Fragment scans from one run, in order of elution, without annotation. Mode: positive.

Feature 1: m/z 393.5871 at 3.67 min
391.1963 4
359.1351 7
349.0680 4
348.0714 42
341.1254 7
243.0882 14
240.1361 4
232.0828 6
215.1370 6
197.0970 4
187.1443 29
178.0715 5
165.1047 4
136.0617 100
129.1029 8
120.0813 5
116.0700 4
86.0974 9

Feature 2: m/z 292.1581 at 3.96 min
292.1598 100
290.1966 16
278.7561 8
270.1742 8
262.1454 10
243.1525 9
234.0876 9
233.0861 32
202.0178 11
189.0471 9
186.1147 11
177.0627 9
166.0889 8
152.0723 16
142.0428 9
120.0838 13
116.0707 24
75.0266 16

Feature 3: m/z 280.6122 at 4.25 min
273.1224 22
272.1174 15
271.1093 18
254.1041 16
253.0957 20
231.1120 12
231.0938 12
230.0951 100
229.0875 79
213.1037 20
211.0898 11
199.0922 19
198.1269 14
186.1040 16
185.1009 45
167.0795 11
127.0308 12
86.0967 15

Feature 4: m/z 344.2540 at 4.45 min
344.2585 12
342.1978 15
327.2501 8
314.9431 9
290.1887 9
251.1542 8
243.1713 14
231.1708 12
213.1583 100
186.1640 9
185.1666 71
169.0779 8
163.0857 8
146.1208 8
144.1014 8
132.0096 8
118.0853 8
86.0964 71

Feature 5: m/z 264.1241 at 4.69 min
264.1226 100
261.1641 11
259.1278 13
251.1285 16
242.0240 11
240.1270 14
221.0495 14
218.1293 11
210.1001 21
205.9854 13
176.1113 11
145.0569 26
140.9944 14
137.0305 11
136.9305 10
123.0433 19
119.0487 26
107.0910 17

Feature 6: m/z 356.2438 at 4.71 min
356.2417 100
354.6658 9
354.2187 14
336.1749 7
332.2014 6
318.7416 7
312.1693 6
310.2058 13
289.0714 6
247.7948 8
247.1833 13
195.1661 6
192.0062 6
184.0752 9
144.1044 6
115.0575 7
93.0702 7
85.0284 14

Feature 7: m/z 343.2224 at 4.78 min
343.2232 100
341.1756 6
341.1046 21
327.9748 7
323.0980 10
285.1858 7
267.1560 7
244.1065 7
224.1017 6
161.0940 8
156.0744 7
144.1001 12
120.0768 7
110.0676 11
106.9790 8
99.0812 7
86.0980 8
85.0270 20

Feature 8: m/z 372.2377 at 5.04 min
372.2375 100
370.1759 4
361.0798 4
339.1770 5
299.1471 7
282.0597 4
217.1118 5
186.9294 5
175.1110 5
151.1169 5
148.0625 4
147.1169 8
139.0606 3
135.1195 8
133.0656 7
123.1164 3
120.0819 5
85.0281 7

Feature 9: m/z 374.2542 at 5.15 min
374.2523 100
372.2387 47
372.1968 16
371.8578 11
363.6559 7
355.1780 6
343.1132 6
310.1518 7
297.1647 9
271.0877 5
253.1316 6
193.1250 10
180.9946 5
148.0437 6
144.1035 9
135.1185 12
113.0953 7
83.0839 6

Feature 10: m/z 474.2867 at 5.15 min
474.2889 100
472.3323 15
472.2588 20
465.7971 16
465.2798 27
455.2017 17
420.2034 19
412.9069 21
344.1898 14
235.1023 21
213.0885 19
201.1240 31
172.0646 16
168.0785 18
129.1043 39
127.0321 14
120.0806 34
86.0956 42

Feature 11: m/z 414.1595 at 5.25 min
412.2627 7
412.1812 12
299.1388 38
293.1404 83
284.1338 47
281.1256 19
276.1347 7
275.1298 46
254.1235 25
253.1317 9
240.1288 14
239.1168 11
233.1191 23
226.1078 16
225.1013 10
198.1158 7
122.0275 100
76.0221 9

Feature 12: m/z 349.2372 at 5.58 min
349.2366 100
347.2210 12
332.6722 10
313.2137 14
296.1989 9
291.9767 10
283.1141 10
271.2007 12
269.0886 17
237.1678 12
227.1387 11
224.0995 10
185.1334 13
184.0759 15
145.0903 12
123.0804 18
121.0863 9
121.0652 25

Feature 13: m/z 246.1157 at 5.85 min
246.1169 100
235.1065 12
228.1111 18
216.1207 16
214.1105 16
211.9196 24
202.0341 12
190.0559 18
184.0942 15
175.0631 14
174.0394 19
154.1245 14
142.9531 27
125.0955 15
121.1033 12
100.0242 18
93.0681 13
86.0611 12

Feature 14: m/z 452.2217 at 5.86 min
435.2014 3
391.1263 2
378.0142 2
321.1256 17
293.1413 2
285.1792 3
281.1734 4
280.1717 8
279.1687 51
278.1207 2
201.0997 2
174.0606 3
146.0673 4
132.0789 2
121.0838 8
120.0808 100
104.0568 3
86.0963 4

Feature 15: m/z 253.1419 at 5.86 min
253.1408 100
251.1163 12
240.1516 11
237.2138 9
235.1384 22
220.1288 12
215.1133 14
208.0013 11
196.1470 12
189.1239 11
143.0023 9
138.0377 10

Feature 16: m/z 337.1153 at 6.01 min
337.1119 100
334.9306 7
316.0186 8
297.1472 8
289.1148 7
289.0135 7
288.0933 7
282.1491 7
278.0430 8
277.0927 7
254.1136 7
211.1232 8
204.1127 11
185.0141 7
181.0410 8
177.0520 7
153.9893 10
149.0956 6

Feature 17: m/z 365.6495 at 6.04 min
365.6501 17
343.1525 5
321.1293 6
306.1418 14
305.1399 100
287.1258 11
275.1291 57
273.1308 8
266.1249 20
264.1257 20
257.1156 5
252.1271 10
245.1167 20
236.1131 9
234.1105 9
222.1185 12
215.1086 11
207.0964 4

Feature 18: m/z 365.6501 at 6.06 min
343.1476 5
305.1393 100
287.1267 18
276.1243 5
275.1293 49
268.1147 6
266.1238 9
265.1287 10
264.1254 19
252.1118 5
245.1248 14
236.1156 11
234.1125 7
229.1297 5
215.1088 10
209.1076 5
194.1198 7
184.0750 5

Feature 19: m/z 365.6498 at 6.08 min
347.2238 11
313.1912 10
310.1246 7
305.1396 100
287.1281 27
285.0723 13
282.1400 9
275.1285 48
271.1074 9
269.1302 10
266.1231 10
265.1277 8
264.1251 8
252.1246 21
234.1188 11
222.1125 7
215.1101 9
104.1055 11

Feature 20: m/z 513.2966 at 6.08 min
513.2971 100
511.6676 17
510.2832 24
498.2896 31
495.2663 18
494.2633 16
480.2830 60
476.2493 37
462.2723 27
351.2390 19
333.2159 19
273.1370 15
169.1052 16
157.1028 23
130.0850 15
129.1015 28
126.0249 24
86.1001 17

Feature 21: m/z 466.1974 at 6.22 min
466.1971 100
464.1896 2
448.1820 2
407.1751 2
406.1742 12
343.1288 3
333.1450 3
332.1363 2
331.1312 3
325.1270 2
297.1231 3
291.1210 4
287.1461 2
285.1222 4
270.1060 1
225.1029 3
212.0908 1
183.0922 2

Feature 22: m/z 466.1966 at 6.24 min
466.1994 100
464.2829 18
464.1776 10
463.4007 14
406.1777 27
343.1274 17
309.2508 9
299.1364 14
291.1155 34
287.1364 11
285.1226 14
284.1178 10
265.1990 10
226.1124 9
225.1037 12
161.1121 10
147.1166 15
131.0876 9

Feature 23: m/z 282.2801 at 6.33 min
282.2775 100
267.1284 7
265.2727 13
264.2711 66
258.0914 8
245.1590 6
239.1111 8
237.1453 7
236.1007 5
228.9630 8
181.1294 7
159.9658 6
158.0858 5
155.0453 5
142.0877 6
138.1298 6
130.0832 7
122.0944 6

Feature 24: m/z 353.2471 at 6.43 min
353.2449 100
336.2411 43
335.2378 81
297.1852 74
293.1065 25
292.2172 26
271.1706 29
245.1549 28
237.1504 35
235.1457 38
203.9733 43
200.1609 29
191.1416 28
183.1139 29
170.0070 25
146.1017 32
119.0790 29
85.0498 31

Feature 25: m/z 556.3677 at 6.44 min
556.3637 100
553.3258 6
539.3546 10
538.3592 20
538.2500 5
520.3489 12
503.3370 10
502.3382 30
485.3164 7
484.3223 9
382.3219 9
381.3140 31
363.3041 13
253.1940 5
184.0749 8
159.1106 6
156.0829 6
147.1129 6

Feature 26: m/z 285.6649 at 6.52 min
272.1581 19
267.2929 16
266.2858 100
263.1492 37
260.1437 17
253.8385 10
242.1354 18
233.1370 16
224.1495 11
224.1281 13
219.0688 10
215.1192 42
206.1167 16
185.1320 13
173.0859 10
145.0537 12
127.0311 10
95.0858 17

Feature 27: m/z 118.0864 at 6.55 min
118.0854 100
98.9751 5

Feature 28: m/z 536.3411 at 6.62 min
536.3371 56
534.3014 11
533.3064 9
520.2383 9
519.3259 28
518.3267 100
516.3119 38
502.2311 8
500.3277 10
497.2923 10
479.2866 9
399.3304 15
379.3026 13
269.1899 10
185.0770 12
184.0737 77
143.0865 8
104.1078 22

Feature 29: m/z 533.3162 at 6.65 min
531.3131 4
519.3289 15
518.3264 96
500.3109 6
497.2940 10
479.2855 4
417.3321 5
400.3332 3
399.3289 10
381.3179 3
335.2555 3
258.1120 4
185.0743 6
184.0733 100
124.9999 9
105.1110 3
104.1068 23
86.0958 4

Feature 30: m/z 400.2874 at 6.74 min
400.2874 100
398.2963 19
398.2148 11
391.2780 9
386.1982 17
380.1452 11
379.1060 9
348.2337 12
338.0197 10
282.1969 11
243.1550 9
234.1495 14
171.1386 11
156.0728 9
153.0666 9
136.0778 8
129.1044 23
84.0796 15

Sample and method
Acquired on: maXis
Study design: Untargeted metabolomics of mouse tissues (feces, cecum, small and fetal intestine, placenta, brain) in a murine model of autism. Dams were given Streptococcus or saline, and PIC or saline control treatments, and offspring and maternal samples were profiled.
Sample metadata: run type: pooled QC
Study: CalTech murine model autism study
